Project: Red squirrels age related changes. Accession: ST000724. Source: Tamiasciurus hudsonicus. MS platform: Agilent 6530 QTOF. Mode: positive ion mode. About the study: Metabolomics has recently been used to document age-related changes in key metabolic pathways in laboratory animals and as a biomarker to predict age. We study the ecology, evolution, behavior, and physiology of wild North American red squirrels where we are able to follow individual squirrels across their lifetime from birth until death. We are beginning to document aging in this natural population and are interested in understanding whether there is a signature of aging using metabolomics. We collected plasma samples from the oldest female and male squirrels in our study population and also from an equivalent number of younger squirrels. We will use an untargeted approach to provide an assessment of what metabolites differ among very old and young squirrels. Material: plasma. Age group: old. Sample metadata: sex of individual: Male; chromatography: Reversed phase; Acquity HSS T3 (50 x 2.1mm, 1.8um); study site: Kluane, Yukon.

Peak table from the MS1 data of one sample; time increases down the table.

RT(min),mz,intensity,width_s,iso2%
26.88,185.110,2.7e3,25,-
26.89,854.696,4.2e3,6,-
26.90,667.531,1.1e4,7,-
26.90,721.576,3.5e3,20,-
26.91,666.634,5.7e3,7,-
26.91,668.545,4.7e3,6,-
26.91,923.764,3.6e3,27,-
26.92,688.621,1.2e4,7,26
26.93,696.579,6.6e3,25,-
26.93,822.641,4.4e3,10,-
26.93,823.664,3.9e3,13,-
26.94,167.068,2.9e3,49,-
26.95,800.655,1.3e4,9,22
26.95,924.791,4.7e3,90,-
26.96,910.781,3.6e3,34,-
26.96,780.586,3.2e3,8,-
26.96,872.765,3.0e3,28,-
26.96,290.929,2.7e3,24,-
26.97,671.575,1.7e4,24,-
26.97,758.603,8.5e3,9,-
26.97,926.797,3.0e3,24,-
26.98,889.727,2.8e3,31,-
27.00,839.697,1.0e4,10,22
27.00,931.800,4.0e3,9,-
27.00,885.551,3.7e3,36,-
27.00,925.781,3.4e3,16,-
27.01,850.677,3.5e3,11,-
27.01,899.775,3.1e3,28,-
27.02,881.755,5.5e3,27,-
27.03,656.594,2.7e3,8,-
27.05,601.340,5.0e3,6,25
27.05,143.029,3.6e3,4,-
27.06,789.682,7.4e3,7,-
27.08,758.584,3.1e3,6,-
27.08,810.604,2.9e3,13,-
27.08,339.289,1.1e4,6,-
27.08,621.547,4.5e3,7,-
27.08,659.506,4.0e3,8,-
27.08,705.503,4.0e3,7,-
27.08,787.622,3.4e3,15,-
27.08,717.494,3.1e3,4,-
27.08,763.180,2.9e3,7,-
27.09,330.251,8.6e3,7,-
27.09,652.590,5.9e3,9,-
27.09,627.539,3.9e3,30,-
27.10,666.606,1.7e4,8,-
27.10,701.491,5.4e3,7,-
27.10,788.632,3.6e3,19,-
27.11,716.474,4.8e3,8,-
27.11,693.545,4.1e3,10,-
27.11,677.468,3.2e3,8,53
27.12,653.591,3.2e3,9,-
27.13,788.636,3.3e3,4,-
27.14,167.070,2.9e3,3,-
27.15,885.569,3.6e3,7,-
27.16,896.747,3.9e3,3,-
27.18,420.319,7.9e3,8,-
27.18,927.760,4.3e3,16,-
27.20,837.679,3.2e3,5,-
27.21,815.699,6.4e3,9,-
27.23,813.557,5.3e3,7,-
27.23,910.772,3.4e3,7,-
27.23,834.534,4.7e3,22,-
27.24,925.765,3.0e3,13,-
27.26,812.551,1.0e4,22,-
27.28,896.736,4.0e3,8,-
27.28,646.543,3.1e3,9,-
27.28,667.613,4.0e3,15,-
27.28,909.545,2.8e3,39,-
27.29,928.774,2.7e3,18,-
27.30,763.621,1.1e4,6,19
27.31,810.565,3.6e3,3,-
27.32,827.699,1.0e4,10,21
27.32,393.296,2.8e3,5,-
27.33,813.555,4.3e3,12,-
27.34,866.675,8.0e3,10,-
27.34,872.768,3.9e3,34,-
27.34,810.558,3.5e3,11,-
27.35,789.564,3.6e3,13,-
27.36,933.768,3.0e3,54,-
27.37,925.780,3.6e3,51,-
27.38,923.760,3.5e3,22,-
27.38,788.563,7.2e3,22,-
27.41,927.783,3.9e3,15,-
27.41,185.111,2.8e3,20,-
27.42,909.779,1.4e4,102,-
27.44,864.649,5.3e3,9,-
27.44,865.689,3.5e3,4,-
27.44,812.686,3.4e3,7,-
27.45,834.679,1.2e4,8,-
27.47,676.622,1.1e4,7,20
27.47,827.680,4.0e3,3,-
27.47,305.019,2.9e3,10,-
27.47,655.639,2.7e3,7,-
27.48,654.640,6.0e3,8,-
27.50,865.707,3.2e3,4,-
27.51,892.709,5.5e3,9,-
27.52,652.553,3.4e3,6,-
27.52,680.613,2.9e3,6,37
27.52,789.582,2.8e3,14,-
27.53,631.529,9.3e3,7,-
27.53,885.551,3.5e3,38,-
27.53,810.574,3.0e3,8,-
27.54,664.593,2.9e3,9,-
27.55,664.588,2.9e3,6,-
27.56,167.068,3.0e3,39,-
27.58,695.694,3.1e3,4,-
27.60,604.602,1.3e4,7,13
27.61,667.643,4.2e3,4,-
27.61,695.682,3.2e3,4,-
27.63,185.110,2.9e3,14,-
27.64,810.585,2.8e3,5,-
27.65,868.683,1.3e4,11,22
27.65,954.767,7.1e3,88,-
27.66,827.687,3.9e3,18,-
27.68,929.760,1.8e4,128,-
27.68,697.591,6.2e3,77,-
27.68,305.018,2.9e3,15,-
27.71,930.776,1.2e4,114,-
27.71,787.616,3.6e3,32,-
27.71,810.593,2.7e3,22,-
27.72,953.761,1.1e4,84,-
27.72,900.795,3.9e3,47,-
27.73,683.576,5.3e3,33,-
27.79,630.620,1.2e4,7,13
27.82,803.687,4.3e3,10,-
27.83,760.616,3.6e3,14,-
27.83,885.674,3.3e3,6,-
27.83,167.068,2.9e3,23,-
27.86,305.020,3.0e3,16,-
27.88,290.928,2.7e3,74,-
27.88,680.623,3.2e3,5,-
27.89,678.570,9.8e3,7,-
27.89,706.600,5.4e3,7,20
27.89,657.544,4.4e3,10,-
27.90,802.671,4.2e3,18,-
27.91,773.652,2.8e3,8,-
27.94,895.693,6.6e3,52,-
27.94,900.790,4.1e3,5,-
27.95,896.684,4.4e3,5,-
27.95,910.776,3.2e3,36,-
27.96,427.327,9.1e3,10,-
27.97,910.620,5.0e3,7,37
28.00,955.769,3.7e3,68,-
28.00,685.555,2.7e3,7,-
28.02,901.753,4.1e3,34,-
28.04,619.529,1.5e4,7,11
28.05,912.797,2.7e3,49,-
28.06,897.737,4.0e3,7,-
28.08,683.553,4.6e3,7,-
28.08,896.712,3.6e3,17,-
28.10,926.814,7.2e3,101,-
28.10,305.019,3.0e3,14,-
28.11,899.788,1.0e4,77,-
28.11,841.715,5.0e3,13,30
28.22,927.811,5.0e3,76,-
28.22,167.067,3.0e3,37,-
28.24,885.679,5.5e3,27,-
28.24,646.611,3.3e3,7,-
28.24,624.630,3.2e3,8,-
28.24,695.573,2.7e3,4,-
28.25,670.576,2.9e3,6,-
28.26,920.741,1.4e4,71,-
28.28,214.987,2.7e3,46,-
28.29,886.680,4.3e3,38,-
28.29,878.729,2.7e3,5,-
28.31,633.508,1.3e4,8,12
28.32,856.695,4.7e3,12,28
28.33,898.786,1.7e4,74,-
28.34,668.648,9.3e3,8,-
28.35,690.637,7.2e3,8,-
28.35,873.699,3.8e3,57,-
28.36,688.561,3.1e3,28,-
28.36,932.782,3.1e3,79,-
28.38,669.624,5.0e3,3,-
28.38,691.640,3.8e3,9,-
28.39,305.019,2.7e3,5,-
28.39,912.799,2.6e3,37,-
28.44,790.564,4.1e3,27,-
28.44,605.551,7.7e3,8,14
28.45,640.589,4.4e3,8,-
28.45,701.552,2.9e3,32,-
28.46,606.553,3.4e3,8,-
28.49,847.591,5.0e3,8,-
28.49,618.620,1.2e4,8,-
28.49,305.017,2.8e3,9,-
28.52,932.765,2.7e3,3,-
28.52,638.638,2.6e3,9,-
28.56,844.681,3.0e3,24,-
28.59,885.770,2.7e3,9,-
28.59,669.567,4.0e3,51,-
28.60,885.667,4.1e3,10,-
28.66,886.672,2.7e3,12,-
28.70,393.299,4.5e3,143,-
28.71,684.623,3.8e3,7,-
28.74,305.019,3.3e3,25,-
28.76,668.626,3.1e3,76,-
28.77,735.586,3.0e3,18,-
28.78,817.712,3.2e3,11,-
28.78,925.786,2.9e3,62,-
